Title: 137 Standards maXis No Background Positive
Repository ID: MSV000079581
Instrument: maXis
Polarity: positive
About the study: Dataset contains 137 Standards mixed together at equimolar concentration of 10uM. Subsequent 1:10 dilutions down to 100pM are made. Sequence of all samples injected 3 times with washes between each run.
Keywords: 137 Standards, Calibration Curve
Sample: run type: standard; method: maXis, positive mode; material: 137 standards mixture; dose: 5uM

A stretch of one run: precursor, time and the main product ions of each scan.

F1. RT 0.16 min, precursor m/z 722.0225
strong (>30%): 644.0084
medium (5-30%): 645.0093 646.0187 512.7881 339.3312 419.0257 582.0058 358.8251 471.9888 564.7531 561.9928 659.5041 542.0035 423.2603 510.7734 303.7929 236.9048 705.9762

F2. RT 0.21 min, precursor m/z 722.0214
strong (>30%): 644.0078
medium (5-30%): 645.0083 101.0019 627.0809 371.9304 559.7234 337.3419 487.0238 529.2317 642.6887 470.7499 254.9077 576.8067 294.7757 390.1823 528.7672 361.8439 329.0107

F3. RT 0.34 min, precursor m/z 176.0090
strong (>30%): 116.0046 125.0106 101.0019
medium (5-30%): 117.0031 107.0003 118.0012 108.9949 126.0082 97.9926 109.9904 107.9892 109.0096 138.9596 134.9786 130.0976 157.0112 99.9899 113.0702

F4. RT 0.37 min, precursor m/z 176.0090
strong (>30%): 116.0047 125.0102 106.9986 101.0022
medium (5-30%): 117.0013 107.9905 108.9956 157.0081 117.9994 109.9878 118.9452 118.0160 100.9821 139.0192 117.1590 131.0070 76.9987 100.1150

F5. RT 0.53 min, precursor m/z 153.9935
strong (>30%): 79.0213
medium (5-30%): 134.9174 107.0537 109.0116 78.9412 110.0299 64.9588 90.9994 136.0629 137.0781 141.0138 69.0081 81.0398 122.9678 123.0031 137.0595 139.0003

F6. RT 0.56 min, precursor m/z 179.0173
strong (>30%): 101.0031
medium (5-30%): 117.0031 116.0040 102.9984 108.9939 117.9997
weak (<5%): 156.9725 93.9723

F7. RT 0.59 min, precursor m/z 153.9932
strong (>30%): 79.0212
medium (5-30%): 110.0716 79.0382 104.9945 137.9337 101.0100 138.0901 125.0018 63.0346 123.0406 119.0491 141.0166 78.9930 102.9271 122.9700 108.0785 88.9610 123.0053

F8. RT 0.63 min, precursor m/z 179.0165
strong (>30%): 101.0030
medium (5-30%): 117.0029 116.0026 126.0043 102.9979 109.0012 159.0104 142.9777 106.9715 110.0081
weak (<5%): 147.0087 73.8736 98.9843 118.0060 167.0368 107.9976

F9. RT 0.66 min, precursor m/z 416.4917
strong (>30%): 209.1278
medium (5-30%): 197.9759 210.1323 155.9578 186.0044 91.0545 145.9789 120.0795 172.9514 154.0843 163.1238 170.9831 151.1202 146.1182 215.9822 179.9995 193.9335 131.9552

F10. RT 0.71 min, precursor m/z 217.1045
strong (>30%): 116.0050
medium (5-30%): 106.9991 125.0107 126.0072 108.9953 117.9993 117.0032 141.9865 97.9933 107.9914 136.9991 147.0063 146.0068 157.0081 141.0013 128.9992 134.0139
weak (<5%): 139.0012

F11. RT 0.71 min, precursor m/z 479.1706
strong (>30%): 289.0608 479.1710 291.0570
medium (5-30%): 290.0638 271.0501 273.0517 285.0651 299.0545 272.0499 188.9687 201.0118 285.9217 417.7086 292.0630 202.0192 193.9308 464.4743 265.9075

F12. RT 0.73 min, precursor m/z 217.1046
strong (>30%): 116.0048 125.0102
medium (5-30%): 146.0073 107.0001 97.9947 108.9910 157.0106 127.0060 117.0005 126.0095 118.0002 107.9922 118.9980 147.0056 217.1064 141.9852 156.9750 120.9914

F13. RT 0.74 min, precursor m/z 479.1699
strong (>30%): 289.0600 479.1704
medium (5-30%): 291.0565 290.0630 271.0508 292.0612 273.0473 299.0571 242.0104

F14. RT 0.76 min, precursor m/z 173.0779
strong (>30%): 116.0047 125.0098 107.9887 117.9951 119.9423
medium (5-30%): 118.9971 97.9919 109.9882 106.9991 119.9989 79.0195 135.8890 152.9853 115.0062 129.0054 134.9174 119.9161 116.9910

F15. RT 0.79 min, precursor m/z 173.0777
strong (>30%): 116.0044 106.9996 125.0115
medium (5-30%): 145.0172 110.0131 100.9839 118.9905 116.9930 146.0046 108.9730 107.9895 141.0067 141.9975 110.0903 154.9420 161.9401

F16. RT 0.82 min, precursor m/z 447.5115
strong (>30%): 136.9737 288.9932 435.9808 307.9999 172.9916 250.9431 373.9613 154.9818 375.9672
medium (5-30%): 226.0505 359.9998 445.3123 368.0112 308.9175 250.9633 315.6878 329.9815 82.0613

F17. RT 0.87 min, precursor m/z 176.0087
strong (>30%): 116.0046 125.0097 101.0034
medium (5-30%): 108.9919 106.9994 117.0016 107.9894 126.0083 118.9447 97.9940 109.9846 118.0000 121.0792 118.9998 134.9452
weak (<5%): 121.0020 88.1099 127.0104

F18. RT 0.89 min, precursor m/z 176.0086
strong (>30%): 116.0045 125.0108
medium (5-30%): 106.9987 117.0026 101.0017 97.9963 118.0005 108.9970 99.9889 127.0083 126.0114 129.0106 119.9186 97.0026 56.8942 128.0071 98.9844 118.9884

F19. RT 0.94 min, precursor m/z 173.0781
strong (>30%): 116.0036 125.0090 107.0002
medium (5-30%): 91.9978 118.0016 150.0053 97.9919 107.9896 117.0037 106.0605 149.0257 108.9897 109.0354 146.0028 114.9827

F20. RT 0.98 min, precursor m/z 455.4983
strong (>30%): 152.9477 170.9568
medium (5-30%): 137.9227 395.2460 437.9806 150.9508 335.0603 125.9928 435.9717 316.9113 194.9591 149.9470 199.1450 236.9814 212.9080 375.9558 249.9075 100.0512

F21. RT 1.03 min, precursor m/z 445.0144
strong (>30%): 325.0078 306.9987 265.0046 228.9830 288.9854
medium (5-30%): 246.9938 283.0133 210.9727 326.0123 307.9981 308.9955 266.0077 136.9758 266.9976 103.9907 297.9867 262.9915 387.1778

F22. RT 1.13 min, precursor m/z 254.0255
strong (>30%): 254.0234 134.9546
medium (5-30%): 176.9505 152.9654 150.9516 146.0172 134.9935 106.9981 45.0647 96.9634 209.9869 183.1333 167.9576 117.9324 136.0651 150.9797 132.9572 125.0072

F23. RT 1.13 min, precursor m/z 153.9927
strong (>30%): 79.0206
medium (5-30%): 80.0264 111.0184 108.9893 104.9944 122.9633 134.9150 68.9123 123.9772 123.0008 137.0827 125.0331 135.9213 111.0393 78.9859

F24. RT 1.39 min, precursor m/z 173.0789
strong (>30%): 116.0054
medium (5-30%): 125.0099 146.0091 96.0416 109.9840 97.9958 118.9189 116.9947 107.9503 138.0153 102.9431 129.0054 168.9769 156.9549 156.0770 129.8943

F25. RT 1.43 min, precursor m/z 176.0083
strong (>30%): 116.0043 106.9989 125.0106 101.0031
medium (5-30%): 118.0026 99.9877 107.9905 108.9899 159.0065 126.0076 142.9848 119.9144 98.9904 109.9944 137.0060 117.0042 115.0211 120.0036

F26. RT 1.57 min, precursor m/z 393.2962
strong (>30%): 149.0231
medium (5-30%): 254.9457 236.9388 194.9409 83.9302 136.9791 251.9266 332.0937 267.1210 196.9931 257.1406 235.0419 138.9885 140.9949 162.9536 316.9454 194.9784 234.8865

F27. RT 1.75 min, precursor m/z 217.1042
strong (>30%): 116.0045 125.0107
medium (5-30%): 117.0029 146.0062 106.9984 109.9903 157.0113 127.0040 137.0016 120.9895 147.0049 108.9941 118.0031 194.9397 156.9750 44.9527 141.9834 150.9906

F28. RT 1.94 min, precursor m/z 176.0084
strong (>30%): 116.0050 125.0091
medium (5-30%): 101.0031 106.9977 126.0089 97.9943 100.9831 117.0001 168.9526 120.0042 108.9967 99.9885 89.9764 127.0085 109.9859 91.9768 118.9913 115.9804

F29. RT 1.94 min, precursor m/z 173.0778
strong (>30%): 116.0025 106.9962 125.0098 138.9559 157.9604 109.9841 78.9842 109.9069
medium (5-30%): 114.0850 112.9560 117.8829 116.0404

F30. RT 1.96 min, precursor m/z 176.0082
strong (>30%): 116.0050 125.0107 106.9989
medium (5-30%): 108.9928 117.0033 117.9983 91.9779 101.0034 126.0077 97.9922 107.9917 107.0209 110.9892 67.9930 89.9802 99.9901 146.0025 90.9824

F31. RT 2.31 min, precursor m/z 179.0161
strong (>30%): 101.0036
medium (5-30%): 117.0032 102.9978 125.0136 118.0044 91.0545 107.9959 113.9619 109.0086 111.9841 116.0040 126.0065 116.9695 118.9928 158.9914 174.9836 141.9527 109.9924

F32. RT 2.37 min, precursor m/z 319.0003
strong (>30%): 162.9732 180.9836
medium (5-30%): 84.9594 198.9960 164.9680 152.9949 221.0070 139.0802 181.9898 240.0148
weak (<5%): 150.9663 312.9357 120.0447 188.1853 201.0489 148.9798 179.9801 163.9727

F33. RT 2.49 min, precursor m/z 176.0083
strong (>30%): 116.0053 125.0091
medium (5-30%): 101.0010 106.9999 117.9994 117.0039 108.9939 126.0084 118.9931 97.9920 83.9303 121.1624 90.9066 116.9996 161.1191 143.0871 90.9805 83.0168

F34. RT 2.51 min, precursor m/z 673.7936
strong (>30%): 147.0917
medium (5-30%): 359.0992 457.2183 456.7183 636.2517 360.1013 359.1531 442.8224 516.8101 664.7734 457.7509 520.0890 533.1956 402.0173 234.9995 450.4646 310.1215 313.9209

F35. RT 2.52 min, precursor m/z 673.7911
strong (>30%): 147.0935 359.0988
medium (5-30%): 456.7180 635.7657 234.9903 458.2018 542.8371 256.9847 438.9987 629.2688 636.7581 448.9974 636.2704 301.1240 101.0939 176.9321 455.5206 528.7384

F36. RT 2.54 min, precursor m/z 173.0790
strong (>30%): 125.0103 116.0053 89.9802 117.0598 106.9992 107.9897 134.9129 116.9953 78.0120 134.9406 150.9492 99.0872 117.1351 152.9857
medium (5-30%): 126.9993 127.0710

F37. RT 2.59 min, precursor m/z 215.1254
strong (>30%): 116.0048 125.0101
medium (5-30%): 107.0001 146.0077 108.9929 97.9935 117.0027 147.0046 157.0101 137.0040 126.0084 118.0017 107.9962 95.0875 116.9803 139.0825 107.9910 100.9721

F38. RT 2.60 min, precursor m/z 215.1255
strong (>30%): 116.0047
medium (5-30%): 106.9995 146.0036 125.0096 117.0027 97.9920 118.9949 108.9919 117.9988 123.9758 98.9905
weak (<5%): 45.9027 137.0026 79.0196 126.0060 153.9880 100.9880 107.9979

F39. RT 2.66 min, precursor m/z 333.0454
strong (>30%): 167.0256 333.0453 200.0047
medium (5-30%): 134.9547 299.0580 125.0062 151.0072 300.0631 134.0466 150.0014 274.0636 178.9494 169.0204 59.8867 196.9566 201.9989 162.9487 231.0304

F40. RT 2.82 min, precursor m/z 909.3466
strong (>30%): 308.1254 455.1784
medium (5-30%): 309.1290 456.1776
weak (<5%): 310.1306 477.1555

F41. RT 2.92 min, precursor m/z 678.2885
strong (>30%): 147.0915 359.0995
medium (5-30%): 456.7239 148.0947 457.2250 360.1025

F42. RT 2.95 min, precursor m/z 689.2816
strong (>30%): 234.9979 573.7186 574.2206 510.2337
medium (5-30%): 147.0911 510.7375 616.2376 616.7396 574.7208 467.7160 602.7294 468.2183 235.9988 617.2333 603.2334 216.9868 363.0699 507.6946

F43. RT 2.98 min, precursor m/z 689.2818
strong (>30%): 234.9962 573.7177 510.2351
medium (5-30%): 510.7399 574.2234 147.0920 646.7510 616.2391 617.2404 574.7191 689.2786 456.7209 603.2310 467.7068 468.2144 616.7341 574.9699 216.9839

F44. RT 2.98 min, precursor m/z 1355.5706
strong (>30%): 1355.5724 1209.4836 1210.4945
medium (5-30%): 1211.4951 1015.4891 998.4902 997.4830 1124.4548 1016.4757 1270.5270 930.4419 321.1401 912.4324 954.2056 1212.5011 1015.5508 1271.5469 960.5596

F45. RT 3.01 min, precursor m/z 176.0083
strong (>30%): 116.0049
medium (5-30%): 125.0093 117.0029 106.9978 101.0031 109.9888 108.9965 97.9958 92.9728 119.9977 109.0146 82.9026 119.9193 110.9870 158.9688 108.8549 128.0049 108.0599

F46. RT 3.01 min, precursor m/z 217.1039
strong (>30%): 116.0043
medium (5-30%): 146.0067 117.0027 157.0123 118.0007 125.0121 118.9970 107.0012 138.9970 126.0075 147.0111 147.9988 99.9876 194.9480 118.9493 137.0023 78.9966 108.0083

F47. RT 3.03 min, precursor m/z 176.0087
strong (>30%): 116.0044 125.0113 106.9986
medium (5-30%): 101.0024 116.9974 91.9768 118.0023 119.9999 98.9981 97.9959 152.9905 107.9954 122.0041 99.9896 117.9174 118.9472 89.9801 108.9752

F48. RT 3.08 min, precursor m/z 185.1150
strong (>30%): 134.9197 123.9916 116.9085
medium (5-30%): 153.9564 134.0000 136.9188 124.9871 139.9229 152.9296 114.9921 103.9237 175.9708 108.9677 150.9498 82.0541 116.9711 142.9206 125.9908

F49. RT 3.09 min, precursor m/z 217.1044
strong (>30%): 116.0043 146.0051 125.0093
medium (5-30%): 117.0006 157.0114 118.0003 120.9910 141.9870 108.9928 97.9978 134.9567 116.0425 122.9942 107.9894 134.0161 106.9963 159.0061 126.0096

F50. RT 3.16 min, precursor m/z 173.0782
strong (>30%): 116.0042 125.0099 76.9969 156.9603
medium (5-30%): 97.9957 115.8905 108.9939 118.9905 107.0016 135.9956 107.9875 88.9516 116.9888 131.9506 131.8387 116.9695 162.9461

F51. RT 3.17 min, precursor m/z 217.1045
strong (>30%): 116.0055 157.0097 106.9974
medium (5-30%): 125.0107 90.9824 146.0084 117.9979 108.9923 117.0012 141.9870 78.9966 118.9992 126.0109 109.9903 101.9913 128.0071 137.0024 121.0005

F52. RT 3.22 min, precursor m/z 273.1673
strong (>30%): 273.1650
medium (5-30%): 136.9361 150.1003 185.0269 106.0748 201.0430 93.0686 139.0474 271.1513 162.9181 178.0789 215.0219 98.0923 168.9976 140.9690 195.1034 234.9476 166.0080

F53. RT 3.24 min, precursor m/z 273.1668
strong (>30%): 273.1674
medium (5-30%): 134.9174 101.0040 91.0544 236.1864 119.9270 124.0902 101.1199 119.9640 167.0701 124.9998 191.0952 101.9489 203.1060 195.0257 230.0703 271.1357 216.0172

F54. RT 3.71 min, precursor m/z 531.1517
strong (>30%): 315.0514 325.0461 317.0495
medium (5-30%): 327.0445 316.0533 531.1506 300.0280 297.0406 318.0508
weak (<5%): 326.0480 302.0262

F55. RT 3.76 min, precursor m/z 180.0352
strong (>30%): 137.0161 165.0114 101.0028
medium (5-30%): 93.0429 103.0006 167.0061 180.0345 166.0150 102.0083 152.9313 148.0298 118.0014 98.9762
weak (<5%): 100.9339 113.9892 162.0488 138.0171 93.0628

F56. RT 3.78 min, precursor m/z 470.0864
strong (>30%): 282.1236 297.1470 149.0716
medium (5-30%): 283.1267 162.0787 298.1493 296.1383 121.0883 150.0733 136.0755 268.1437 279.1350 267.1355 278.1286
weak (<5%): 266.1292

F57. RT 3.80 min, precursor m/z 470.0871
strong (>30%): 282.1231 149.0712 297.1468
medium (5-30%): 162.0783 283.1256 278.1277 136.0759 298.1484 150.0738 279.1359 121.0885 268.1437 296.1407 267.1372 252.1110
weak (<5%): 266.1281 284.1264

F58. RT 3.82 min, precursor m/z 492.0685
strong (>30%): 282.1236 297.1462 149.0719 283.1316
medium (5-30%): 328.1122 266.1274 162.0827 121.0888 296.1357 268.1413 187.0713 298.1472 257.1006 136.0738 299.1332 279.2180 373.2236 140.0052

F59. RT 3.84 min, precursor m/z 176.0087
strong (>30%): 116.0044 125.0096 106.9993
medium (5-30%): 107.9895 101.0038 108.9937 118.0026 143.0751 99.9896 117.0028 109.9840 126.0081 90.9842 124.9887 97.9931 127.0081 118.9903 138.9980

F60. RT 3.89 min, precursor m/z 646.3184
strong (>30%): 646.3195 637.8020 638.3035 221.1034 249.0977 625.3156 624.8154 130.0991
medium (5-30%): 609.7732 618.2780 638.8070 597.2878 532.2341 159.0940 173.1016 430.8582 626.3243 176.0853
